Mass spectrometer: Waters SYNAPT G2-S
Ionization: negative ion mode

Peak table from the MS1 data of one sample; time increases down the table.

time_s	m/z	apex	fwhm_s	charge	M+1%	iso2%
395	403.134	1.7e3	63	-	-	-
395	539.182	1.6e3	60	-	-	-
395	311.089	1.3e3	47	-	-	-
399	401.153	4.9e3	16	-	-	-
399	373.124	4.7e3	24	-	-	-
399	463.188	3.1e3	23	-	-	-
399	315.084	2.9e3	83	-	-	-
399	447.193	2.6e3	155	-	-	-
399	691.321	2.0e3	16	-	-	-
403	299.183	5.7e3	16	-	-	-
403	171.102	4.3e3	20	-	-	-
403	389.248	3.5e3	43	-	-	-
403	313.068	3.2e3	31	-	-	-
403	395.164	2.8e3	87	-	-	-
403	473.213	2.8e3	16	-	-	-
403	410.219	2.6e3	56	-	-	-
403	328.083	2.4e3	40	-	-	-
403	542.235	2.3e3	24	-	-	-
403	583.284	2.1e3	20	-	-	-
403	546.271	2.1e3	20	-	-	-
403	377.155	1.9e3	143	-	-	-
403	474.216	1.8e3	32	-	-	-
403	601.289	1.3e3	31	-	-	-
403	408.200	1.3e3	28	-	-	-
403	283.095	1.2e3	23	-	-	-
403	362.163	1.2e3	87	-	-	-
407	341.192	4.2e3	72	-	-	-
407	385.217	4.2e3	52	-	-	-
407	341.100	4.1e3	36	-	-	-
407	425.175	3.6e3	79	-	-	-
407	551.311	3.0e3	20	-	-	-
407	303.214	2.9e3	28	-	-	-
407	479.220	2.4e3	88	-	-	-
407	727.361	2.1e3	16	-	-	-
407	429.150	2.1e3	91	-	-	-
407	209.117	1.7e3	36	-	-	-
407	453.205	1.5e3	36	-	-	-
407	661.241	1.5e3	20	-	-	-
407	309.203	1.5e3	28	-	-	-
407	538.263	1.4e3	15	-	-	-
407	439.263	1.4e3	48	-	-	-
411	387.103	5.4e3	23	-	-	-
411	566.269	5.2e3	20	-	-	-
411	563.297	3.8e3	20	-	-	-
411	475.248	3.1e3	31	-	-	-
411	371.148	2.9e3	40	-	-	-
411	451.190	2.4e3	56	-	-	-
411	467.257	2.3e3	40	-	-	-
411	418.221	2.2e3	44	-	-	-
411	572.281	1.5e3	67	-	-	-
411	555.341	1.2e3	56	-	-	-
411	503.257	9.4e2	56	-	-	-
415	411.231	3.5e3	32	-	-	-
415	513.245	3.5e3	12	-	-	-
415	477.203	3.4e3	23	-	-	-
415	387.233	3.4e3	67	-	-	-
415	526.275	2.7e3	20	-	-	-
415	535.264	2.3e3	24	-	-	-
415	564.251	1.8e3	40	-	-	-
415	337.162	1.4e3	28	-	-	-
419	376.218	5.9e3	20	-	-	-
419	301.198	5.8e3	20	-	-	-
419	465.241	5.4e3	16	-	-	-
419	583.248	4.6e3	23	-	-	-
419	313.031	4.3e3	16	-	-	-
419	409.217	3.8e3	60	-	-	-
419	597.259	2.5e3	24	-	-	-
419	749.335	2.4e3	60	-	-	-
419	447.158	2.2e3	60	-	-	-
419	733.342	2.0e3	52	-	-	-
419	653.324	1.8e3	32	-	-	-
419	407.201	1.8e3	99	-	-	-
419	571.246	1.8e3	40	-	-	-
419	553.236	1.7e3	44	-	-	-
423	353.135	5.4e3	12	-	-	-
423	565.312	5.1e3	20	-	-	-
423	519.285	3.9e3	52	-	-	-
423	375.269	3.8e3	67	-	-	-
423	413.157	3.8e3	36	-	-	-
423	559.282	3.7e3	48	-	-	-
423	441.299	3.7e3	24	-	-	-
423	489.263	3.3e3	40	-	-	-
423	565.239	2.9e3	28	-	-	-
423	371.108	2.8e3	48	-	-	-
423	465.217	2.7e3	20	-	-	-
423	569.319	2.2e3	48	-	-	-
423	395.145	2.1e3	23	-	-	-
423	735.320	2.0e3	36	-	-	-
423	482.233	1.5e3	31	-	-	-
423	441.187	1.5e3	75	-	-	-
423	507.287	1.5e3	64	-	-	-
427	492.234	4.5e3	36	-	-	-
431	279.120	4.3e3	36	-	-	-
431	521.336	4.3e3	28	-	-	-
431	571.179	3.6e3	15	-	-	-
431	525.182	3.6e3	20	-	-	-
431	594.297	2.2e3	20	-	-	-
431	539.347	1.9e3	64	-	-	-
431	579.255	1.4e3	36	-	-	-
435	599.275	5.5e3	20	-	-	-
435	569.263	5.1e3	36	-	-	-
435	587.308	4.6e3	40	-	-	-
435	783.367	3.4e3	20	-	-	-
435	555.251	3.1e3	36	-	-	-
435	465.314	3.0e3	20	-	-	-
435	537.243	2.8e3	84	1	37	-
435	423.196	2.2e3	68	-	-	-
435	474.248	2.0e3	31	-	-	-
435	445.145	1.5e3	40	-	-	-
435	513.213	1.1e3	20	-	-	-
439	297.037	3.8e3	16	-	-	-
439	457.219	3.5e3	20	1	47	-
439	489.277	3.4e3	96	-	-	-
439	379.243	1.5e3	31	-	-	-
443	393.222	5.2e3	67	1	33	-
443	523.227	5.0e3	15	-	-	-
443	535.316	4.1e3	20	-	-	-
443	371.238	3.9e3	36	-	-	-
443	533.249	3.0e3	48	-	-	-
443	331.151	2.5e3	40	-	-	-
443	539.312	2.3e3	20	-	-	-
443	461.172	2.1e3	139	-	-	-
443	751.349	1.9e3	99	-	-	-
443	521.299	1.4e3	40	-	-	-
443	419.164	1.3e3	36	-	-	-
443	459.196	1.3e3	52	-	-	-
443	130.966	1.0e3	20	-	-	-
447	469.272	5.6e3	15	-	-	-
447	390.232	4.9e3	16	-	-	-
447	492.259	3.6e3	16	-	-	-
447	249.109	3.5e3	28	-	-	-
447	399.230	2.9e3	44	-	-	-
447	435.232	2.8e3	40	-	-	-
447	554.306	2.5e3	40	-	-	-
447	481.236	2.0e3	59	-	-	-
447	779.343	1.6e3	64	-	-	-
447	712.824	1.6e3	40	-	-	-
447	293.136	1.5e3	100	-	-	-
451	487.262	5.6e3	64	-	-	-
451	369.223	5.4e3	56	-	-	-
451	361.161	5.0e3	103	-	-	-
451	355.244	4.6e3	12	-	-	-
451	463.298	3.2e3	67	-	-	-
451	395.237	2.5e3	59	-	-	-
451	614.195	2.2e3	28	-	-	-
451	547.264	1.9e3	23	-	-	-
451	781.359	1.8e3	31	-	-	-
451	437.247	1.5e3	72	-	-	-
451	490.279	1.2e3	48	-	-	-
455	363.212	5.0e3	21	-	-	-
455	378.195	4.9e3	80	-	-	-
455	301.199	4.8e3	20	-	-	-
455	459.160	2.6e3	40	-	-	-
455	323.181	2.3e3	88	-	-	-
455	479.256	2.1e3	79	-	-	-
455	492.289	1.9e3	31	-	-	-
455	493.306	1.8e3	16	-	-	-
455	523.353	1.6e3	84	-	-	-
455	691.252	1.6e3	56	-	-	-
455	476.228	1.5e3	92	-	-	-
455	431.200	1.4e3	28	-	-	-
455	496.244	1.1e3	23	-	-	-
459	471.266	5.2e3	56	-	-	-
459	503.256	4.5e3	16	-	-	-
459	623.364	3.0e3	23	-	-	-
459	579.340	2.9e3	23	-	-	-
459	647.330	2.8e3	31	-	-	-
459	547.226	2.3e3	20	-	-	-
459	362.198	1.8e3	56	-	-	-
459	573.293	1.6e3	80	-	-	-
463	325.198	4.7e3	28	-	-	-
463	446.217	2.1e3	64	-	-	-
467	496.265	5.3e3	24	-	-	-
467	399.178	3.6e3	51	-	-	-
467	423.178	3.5e3	23	-	-	-
467	459.303	3.2e3	108	-	-	-
467	465.242	2.6e3	63	-	-	-
467	445.177	2.5e3	92	-	-	-
467	625.285	2.4e3	23	-	-	-
467	755.383	1.3e3	23	-	-	-
467	777.369	1.3e3	32	-	-	-
470	493.236	2.8e3	100	-	-	-
470	581.264	2.5e3	40	-	-	-
470	767.381	1.9e3	111	-	-	-
470	436.200	1.3e3	32	-	-	-
470	521.303	1.2e3	28	-	-	-
475	539.216	4.1e3	56	-	-	-
475	353.189	4.0e3	20	-	-	-
475	519.269	3.2e3	36	-	-	-
475	345.166	2.1e3	155	-	-	-
475	451.229	2.0e3	44	-	-	-
478	563.255	3.9e3	16	-	-	-
478	538.309	2.9e3	43	-	-	-
478	540.323	2.2e3	16	-	-	-
478	480.267	2.2e3	40	-	-	-
478	559.314	2.0e3	40	-	-	-
478	391.207	1.2e3	84	-	-	-
483	659.330	5.2e3	24	-	-	-
483	707.359	4.8e3	24	-	-	-
483	703.332	3.5e3	24	-	-	-
483	779.388	2.5e3	28	-	-	-
483	735.351	2.2e3	20	-	-	-
483	375.212	2.0e3	48	-	-	-
483	367.154	1.7e3	24	-	-	-
486	637.284	4.8e3	59	-	-	-
486	623.269	3.7e3	24	-	-	-
486	475.226	3.7e3	88	-	-	-
486	439.313	3.7e3	40	-	-	-
486	565.271	2.9e3	48	-	-	-
491	522.344	1.7e3	48	-	-	-
495	353.228	4.3e3	32	-	-	-
495	605.391	4.2e3	23	-	-	-
495	463.261	4.0e3	16	-	-	-
495	429.151	3.6e3	40	-	-	-
495	793.353	2.4e3	52	-	-	-
495	521.247	2.2e3	56	-	-	-
498	335.182	5.1e3	20	-	-	-
498	411.230	4.4e3	16	-	-	-
498	163.033	2.3e3	40	-	-	-
498	419.237	2.0e3	32	-	-	-
498	451.133	1.7e3	28	-	-	-
498	491.221	1.5e3	40	-	-	-
503	810.509	4.9e3	80	-	-	-
503	405.224	3.5e3	23	-	-	-
503	533.246	3.0e3	21	-	-	-
503	535.216	2.5e3	36	-	-	-
503	379.244	2.4e3	44	-	-	-
503	312.128	1.6e3	52	-	-	-
503	509.336	1.2e3	44	-	-	-
503	534.340	1.1e3	48	-	-	-
506	337.103	4.6e3	40	-	-	-
506	520.294	2.4e3	31	-	-	-
506	262.117	1.8e3	21	-	-	-
506	508.260	1.7e3	24	-	-	-
506	316.628	1.3e3	16	-	-	-
511	612.307	3.9e3	24	-	-	-
511	733.377	3.6e3	32	1	38	-
511	715.331	2.2e3	28	-	-	-
511	735.387	2.0e3	32	-	-	-
511	722.379	1.3e3	48	-	-	-
514	607.273	5.6e3	52	-	-	-
514	807.363	5.4e3	12	-	-	-
514	461.282	4.6e3	35	-	-	-
514	443.167	3.6e3	56	-	-	-
514	643.298	3.4e3	32	-	-	-
514	731.363	3.2e3	32	-	-	-
514	508.330	2.6e3	76	-	-	-
514	729.347	2.1e3	31	-	-	-
514	371.149	1.7e3	40	-	-	-
519	446.285	4.7e3	31	-	-	-
519	544.255	4.6e3	15	-	-	-
519	449.210	2.3e3	35	-	-	-
519	557.261	2.2e3	15	-	-	-
519	582.366	2.0e3	48	-	-	-
519	443.239	1.6e3	36	-	-	-
519	766.371	1.5e3	44	-	-	-
519	309.149	1.4e3	20	-	-	-
519	715.364	1.3e3	15	-	-	-
519	391.206	1.2e3	24	-	-	-
522	749.440	4.1e3	20	-	-	-
522	839.458	3.1e3	28	-	-	-
522	319.190	2.4e3	28	-	-	-
522	521.303	1.9e3	23	-	-	-
526	669.313	5.6e3	15	-	-	-
526	537.236	4.5e3	15	-	-	-
526	288.616	4.0e3	28	-	-	-
526	335.218	3.8e3	39	-	-	-
526	447.304	3.8e3	31	-	-	-
526	547.281	2.1e3	36	-	-	-
530	480.266	5.9e3	44	-	-	-
530	445.289	3.7e3	28	-	-	-
530	531.289	2.0e3	48	-	-	-
530	393.288	1.6e3	23	-	-	-
534	433.254	4.9e3	12	-	-	-
534	277.180	3.8e3	28	-	-	-
534	578.301	1.7e3	24	-	-	-
538	323.165	3.0e3	23	-	-	-
538	512.297	2.2e3	31	-	-	-
538	530.307	2.1e3	44	-	-	-
538	305.121	2.0e3	16	-	-	-
538	493.344	1.0e3	32	-	-	-
542	523.260	4.5e3	12	-	-	-
542	725.335	4.0e3	20	-	-	-
542	702.348	3.2e3	44	-	-	-
542	345.204	3.1e3	20	-	-	-
542	735.355	2.9e3	91	-	-	-
542	491.327	2.8e3	79	-	-	-
542	493.252	2.5e3	51	-	-	-
542	733.343	2.5e3	32	-	-	-
542	429.222	1.5e3	28	-	-	-
547	507.321	3.1e3	39	-	-	-
547	647.364	1.6e3	28	-	-	-
550	447.303	5.0e3	28	-	-	-
550	493.280	3.6e3	35	-	-	-
550	543.282	3.1e3	31	-	-	-
550	809.384	1.6e3	20	-	-	-
554	627.339	4.7e3	67	-	-	-
554	592.313	4.6e3	15	-	-	-
554	666.352	3.1e3	23	-	-	-
554	588.318	2.7e3	56	-	-	-
554	752.353	2.2e3	32	-	-	-
554	688.331	1.8e3	35	-	-	-
554	789.403	1.2e3	16	-	-	-
558	489.271	4.0e3	12	-	-	-
558	808.492	2.9e3	96	-	-	-
558	737.336	2.6e3	24	-	-	-
558	641.449	2.6e3	31	-	-	-
558	337.179	1.8e3	24	-	-	-
558	738.373	1.7e3	32	-	-	-
562	609.201	5.1e3	28	-	-	-
562	695.327	4.7e3	16	-	-	-
562	682.341	4.6e3	28	-	-	-
562	664.332	3.5e3	56	-	-	-
562	662.317	3.4e3	40	-	-	-
562	686.317	3.3e3	44	-	-	-
562	791.370	2.8e3	20	-	-	-
562	789.502	2.5e3	24	-	-	-
562	534.276	2.4e3	16	-	-	-
562	792.375	2.4e3	31	-	-	-
562	770.394	2.1e3	20	-	-	-
562	583.313	2.0e3	31	-	-	-
562	716.360	1.7e3	48	-	-	-
562	748.357	1.5e3	28	-	-	-
562	683.624	1.3e3	20	-	-	-
562	759.593	1.2e3	31	-	-	-
566	431.237	4.4e3	43	-	-	-
566	533.279	3.3e3	20	-	-	-
566	479.364	2.2e3	20	-	-	-
566	678.348	2.1e3	87	-	-	-
566	429.182	1.8e3	36	-	-	-
566	709.352	1.7e3	16	-	-	-
566	761.376	1.6e3	20	-	-	-
566	737.372	1.6e3	52	-	-	-
566	118.927	1.4e3	95	-	-	-
570	349.197	5.0e3	39	-	-	-
570	741.368	3.7e3	63	-	-	-
570	549.275	3.4e3	24	-	-	-
570	771.376	3.4e3	56	-	-	-
570	739.389	2.4e3	103	1	51	-
570	843.395	2.3e3	16	-	-	-
570	696.358	2.0e3	44	-	-	-
570	814.503	1.6e3	36	-	-	-
570	692.364	1.5e3	55	-	-	-
570	743.381	1.4e3	55	-	-	-
570	848.403	1.4e3	31	-	-	-
574	538.306	4.0e3	32	-	-	-
574	745.378	2.8e3	28	-	-	-
574	825.386	2.2e3	59	-	-	-
574	704.363	2.2e3	95	-	-	-
574	736.354	1.9e3	52	-	-	-
574	734.375	1.9e3	47	-	-	-
574	711.358	1.5e3	52	-	-	-
574	750.366	1.4e3	32	-	-	-
574	736.390	1.4e3	28	-	-	-
578	600.191	2.7e3	28	-	-	-
578	732.361	2.5e3	72	-	-	-
578	648.338	2.4e3	59	-	-	-
578	722.373	2.0e3	44	-	-	-
578	736.474	1.4e3	39	-	-	-
578	790.399	1.2e3	39	-	-	-
582	685.343	4.4e3	28	1	58	-
582	553.269	3.8e3	12	-	-	-
582	800.421	3.2e3	47	-	-	-
582	722.445	2.8e3	20	-	-	-
582	818.428	2.6e3	40	-	-	-
582	809.390	2.5e3	75	-	-	-
582	747.356	2.5e3	88	-	-	-
582	660.340	2.4e3	44	-	-	-
582	740.352	2.2e3	44	-	-	-
582	594.328	2.2e3	23	-	-	-
582	836.437	1.8e3	40	-	-	-
582	688.368	1.8e3	122	-	-	-
582	642.350	1.4e3	47	-	-	-
586	769.361	4.5e3	23	1	41	-
586	622.324	3.7e3	40	1	62	-
586	694.379	3.1e3	39	-	-	-
586	634.359	2.1e3	44	-	-	-
586	620.344	2.0e3	51	-	-	-
586	780.382	1.9e3	63	-	-	-
586	782.400	1.8e3	39	-	-	-
590	445.252	3.6e3	63	-	-	-
590	833.430	1.9e3	39	-	-	-
590	676.332	1.7e3	59	-	-	-
590	839.468	1.6e3	52	-	-	-
590	678.385	1.5e3	103	-	-	-
594	715.352	4.7e3	24	1	47	-
594	315.192	4.4e3	31	-	-	-
594	603.328	4.3e3	20	-	-	-
594	521.284	3.6e3	20	-	-	-
594	606.328	2.9e3	43	-	-	-
594	760.387	2.1e3	52	-	-	-
594	816.414	1.6e3	43	-	-	-
594	702.383	1.5e3	67	-	-	-
594	768.381	1.2e3	55	-	-	-
598	283.261	4.9e3	28	-	-	-
598	819.434	3.7e3	40	-	-	-
598	579.282	3.5e3	16	-	-	-
598	216.852	3.3e3	127	-	-	-
598	552.320	2.4e3	23	-	-	-
598	690.384	2.1e3	91	-	-	-
